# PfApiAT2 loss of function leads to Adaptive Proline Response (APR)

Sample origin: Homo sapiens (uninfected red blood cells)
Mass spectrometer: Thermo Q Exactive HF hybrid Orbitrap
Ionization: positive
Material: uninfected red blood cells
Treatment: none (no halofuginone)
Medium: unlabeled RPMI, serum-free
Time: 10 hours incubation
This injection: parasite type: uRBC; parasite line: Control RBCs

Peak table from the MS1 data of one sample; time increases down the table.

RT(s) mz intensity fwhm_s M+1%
494 102.128 2.3e6 2 -
494 328.085 2.3e5 2 -
495 154.026 3.2e5 3 -
495 138.052 8.6e5 4 -
495 329.027 3.1e5 3 -
495 450.098 3.2e5 3 -
495 466.072 2.3e5 2 -
496 191.982 2.5e6 4 8
496 297.079 7.7e5 3 -
496 313.053 6.3e5 3 -
496 117.068 5.3e5 4 -
496 83.060 3.5e5 3 -
496 397.014 3.0e5 3 -
496 214.100 2.7e5 26 -
496 434.124 3.1e5 3 -
496 381.040 2.6e5 3 -
497 241.094 2.7e6 3 9
497 102.128 2.5e6 3 -
497 225.121 1.6e6 3 11
497 191.102 6.0e5 4 -
497 100.076 5.0e5 4 -
497 186.149 4.9e5 4 -
497 199.188 3.4e5 65 -
497 90.977 3.2e5 11 -
497 247.103 2.6e5 3 -
497 336.316 2.6e5 29 -
497 126.091 2.4e5 3 -
497 72.081 2.2e5 5 -
497 104.107 1.7e6 2 -
497 263.076 4.1e5 3 -
497 185.128 3.9e5 3 -
497 278.080 6.4e5 4 -
497 204.136 3.9e5 3 -
497 354.096 3.6e5 3 -
497 124.082 3.2e5 4 -
498 123.081 5.1e5 6 -
498 279.050 4.1e5 2 -
498 214.100 2.6e5 9 -
498 156.042 2.6e5 3 -
499 247.149 4.5e5 9 -
499 249.173 1.3e6 9 -
499 165.113 6.6e5 12 -
499 207.143 2.4e5 6 -
500 123.081 5.6e5 2 -
500 224.068 2.2e5 5 -
500 102.128 2.8e6 5 9
500 206.140 2.0e6 9 -
500 75.100 1.3e6 2 -
500 125.084 5.4e5 9 -
500 276.180 5.3e5 4 14
500 269.148 2.7e5 6 -
500 148.087 2.5e5 5 -
501 122.097 9.4e5 5 -
501 189.113 3.9e5 7 -
501 230.140 2.9e5 8 -
501 118.123 2.6e5 5 -
501 72.081 2.6e5 6 -
501 231.099 2.8e5 3 -
502 186.228 3.4e5 27 -
502 240.101 3.6e5 4 -
502 186.106 2.3e5 4 -
503 230.113 5.9e5 3 -
503 186.213 5.1e5 11 -
503 268.051 4.6e5 3 -
503 247.145 2.6e5 8 -
503 249.155 2.4e5 2 -
503 171.185 2.4e5 4 -
503 228.063 2.3e5 2 -
503 90.055 1.1e6 2 -
504 191.125 2.3e5 3 -
504 197.173 2.4e5 39 -
504 293.207 4.9e5 4 -
504 243.183 3.6e5 4 -
505 207.206 5.2e5 3 -
505 168.102 7.6e5 5 -
505 105.104 2.1e6 4 9
506 164.136 2.2e5 4 -
506 321.237 7.0e5 3 -
506 137.051 4.6e5 4 -
507 176.040 1.4e6 5 -
507 105.113 1.1e6 5 -
507 323.083 7.4e5 4 -
507 126.128 2.9e5 9 -
507 87.055 2.7e5 5 -
507 159.065 5.0e5 4 -
507 234.001 3.4e5 4 -
507 207.988 6.3e5 6 -
507 547.266 4.0e5 4 -
507 85.028 3.6e5 2 -
507 192.014 1.9e6 5 -
507 307.109 1.1e6 4 -
507 301.101 9.7e5 4 -
507 432.171 7.5e5 4 -
507 115.050 3.7e5 3 -
507 87.079 3.2e5 3 -
507 563.239 2.7e5 4 -
507 264.143 2.3e5 4 -
508 152.022 2.4e6 5 -
508 256.094 8.2e5 5 -
508 240.120 7.9e5 4 -
